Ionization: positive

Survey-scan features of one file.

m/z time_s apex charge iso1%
1049.312 56 5.0e1 - -
134.046 56 4.7e1 - -
448.159 56 4.0e1 - -
462.177 56 3.5e1 - -
1751.017 56 3.4e1 - -
1660.497 56 2.3e1 - -
109.027 56 5.9e1 - -
271.080 56 5.2e1 - -
652.219 56 5.2e1 - -
115.041 56 3.5e1 - -
189.036 56 2.5e1 - -
784.194 56 2.4e1 - -
136.062 57 4.4e1 - -
491.185 57 3.8e1 - -
175.116 57 1.6e1 - -
1067.307 57 4.6e1 - -
740.151 57 4.2e1 - -
360.149 57 3.2e1 - -
414.042 57 3.0e1 - -
776.106 58 4.8e1 - -
836.111 58 3.6e1 - -
219.093 58 3.5e1 - -
577.101 58 3.0e1 - -
837.118 58 5.4e1 - -
275.994 58 4.6e1 - -
805.169 58 3.1e1 - -
1201.232 59 4.5e1 - -
643.153 59 4.1e1 - -
836.126 59 3.2e1 - -
799.106 59 3.1e1 - -
518.016 59 2.2e1 - -
495.002 59 3.4e1 - -
518.995 59 3.3e1 - -
553.055 59 2.8e1 - -
487.050 59 1.2e1 - -
465.054 60 7.1e0 - -
837.133 60 4.2e1 - -
806.170 60 1.2e1 - -
396.037 61 5.9e1 - -
163.051 61 1.7e1 - -
174.891 61 1.9e1 - -
109.028 61 1.0e1 - -
277.027 63 5.8e1 - -
441.023 63 1.1e1 - -
323.991 63 1.0e1 - -
495.009 64 2.8e1 - -
128.952 64 1.5e1 - -
247.040 64 3.8e1 - -
518.992 65 8.1e0 - -
102.058 66 1.3e1 - -
348.064 66 1.3e1 - -
351.008 66 1.0e1 - -
189.037 67 2.0e1 - -
152.054 67 1.2e1 - -
643.163 67 1.2e1 - -
321.958 67 3.6e1 - -
127.033 67 1.5e1 - -
129.020 67 1.0e1 - -
157.014 68 3.7e1 - -
205.951 68 3.0e1 - -
147.076 68 2.9e1 - -
543.121 68 3.3e1 - -
247.041 69 3.5e1 - -
231.964 69 1.9e1 - -
393.986 69 1.4e1 - -
148.063 70 4.1e1 - -
157.010 70 2.4e1 - -
139.038 70 2.0e1 - -
159.943 70 1.1e1 - -
244.983 70 8.4e0 - -
281.049 70 8.1e0 - -
365.106 71 3.5e1 - -
123.049 71 9.1e0 - -
115.040 72 1.9e1 - -
169.007 72 1.5e1 - -
187.005 72 7.7e0 - -
189.040 73 2.0e1 - -
128.950 73 2.2e1 - -
113.024 73 1.7e1 - -
383.078 74 2.5e1 - -
314.974 74 7.1e0 - -
242.990 74 4.1e1 - -
125.029 74 7.3e0 - -
127.035 75 1.5e1 - -
134.042 75 9.1e0 - -
184.077 75 7.1e0 - -
257.562 76 1.3e1 - -
259.954 76 1.0e1 - -
130.048 76 3.7e1 - -
396.036 76 2.9e1 - -
113.967 76 2.6e1 - -
334.973 77 9.8e0 - -
173.962 77 9.1e0 - -
119.089 77 9.1e0 - -
141.956 78 3.5e1 - -
383.070 78 1.8e1 1 28
145.963 78 1.0e1 - -
127.041 78 1.9e1 - -
115.038 79 2.5e1 - -
337.084 79 1.4e1 - -
109.028 79 1.0e1 - -
101.023 79 1.2e1 - -
130.051 80 2.7e1 - -
124.040 80 4.1e1 - -
169.015 80 3.8e1 - -
148.058 81 2.2e1 - -
143.034 82 2.5e1 - -
141.958 83 4.3e1 - -
158.962 83 2.8e1 - -
322.101 83 1.1e1 - -
114.970 84 7.1e0 - -
433.980 85 1.1e1 - -
134.031 85 9.1e0 - -
104.052 85 3.1e1 - -
283.956 85 8.1e0 - -
261.056 86 1.1e1 - -
130.964 87 1.9e1 - -
148.056 88 2.4e1 - -
440.025 88 9.1e0 - -
141.958 88 4.1e1 - -
425.999 88 7.2e0 - -
228.046 89 2.3e1 - -
113.023 90 4.9e1 - -
143.032 90 4.6e1 - -
462.981 90 3.7e1 - -
123.007 90 2.0e1 - -
314.971 90 1.0e1 - -
447.949 90 7.1e0 - -
227.014 91 5.9e1 - -
125.024 91 4.4e1 - -
222.065 91 4.0e1 - -
405.974 91 3.7e1 - -
141.017 91 3.6e1 - -
201.955 91 2.6e1 - -
148.060 91 1.7e1 - -
423.014 91 8.1e0 - -
589.057 91 2.1e1 - -
435.972 91 1.3e1 - -
115.037 91 1.1e1 - -
215.013 92 4.7e1 - -
442.980 92 3.0e1 - -
102.086 92 9.1e0 - -
147.029 92 4.0e1 - -
175.020 92 3.1e1 - -
406.137 92 1.9e1 - -
187.105 92 1.4e1 - -
436.983 92 1.4e1 - -
215.017 93 5.0e1 - -
230.985 93 4.8e1 - -
201.958 93 3.3e1 - -
291.954 93 2.0e1 - -
130.967 93 1.3e1 - -
673.173 94 4.8e1 - -
338.091 95 5.7e1 - -
568.129 95 3.3e1 - -
348.068 96 2.1e1 - -
128.952 96 2.0e1 - -
158.960 97 3.3e1 - -
104.106 97 1.6e1 - -
130.967 98 2.4e1 - -
153.038 98 1.0e1 - -
130.050 98 4.7e1 - -
256.126 99 2.8e1 - -
114.970 100 8.1e0 - -
256.959 100 1.8e1 - -
215.939 100 1.1e1 - -
229.159 100 8.1e0 - -
228.965 101 4.8e1 - -
114.973 102 7.2e0 - -
113.963 104 3.0e1 - -
135.948 104 9.5e0 - -
259.956 104 7.1e0 - -
143.962 104 2.0e1 - -
322.083 104 1.7e1 - -
127.038 104 1.2e1 - -
158.958 105 4.4e1 - -
128.952 105 3.2e1 - -
145.935 106 1.8e1 - -
158.002 107 9.1e0 - -
117.938 107 1.3e1 - -
189.038 107 9.1e0 - -
270.976 107 8.1e0 - -
172.062 109 1.8e1 - -
148.057 109 1.7e1 - -
516.126 109 1.5e1 - -
143.957 109 1.3e1 - -
794.027 109 1.0e1 - -
330.058 109 4.9e1 - -
158.962 109 4.2e1 - -
385.081 109 3.8e1 - -
696.070 109 3.5e1 - -
337.080 109 1.4e1 - -
128.954 110 2.8e1 - -
308.096 110 1.8e1 - -
290.566 110 1.4e1 - -
186.955 110 1.3e1 - -
229.155 111 4.0e1 - -
157.997 111 1.3e1 - -
114.963 111 8.1e0 - -
111.021 111 7.1e0 - -
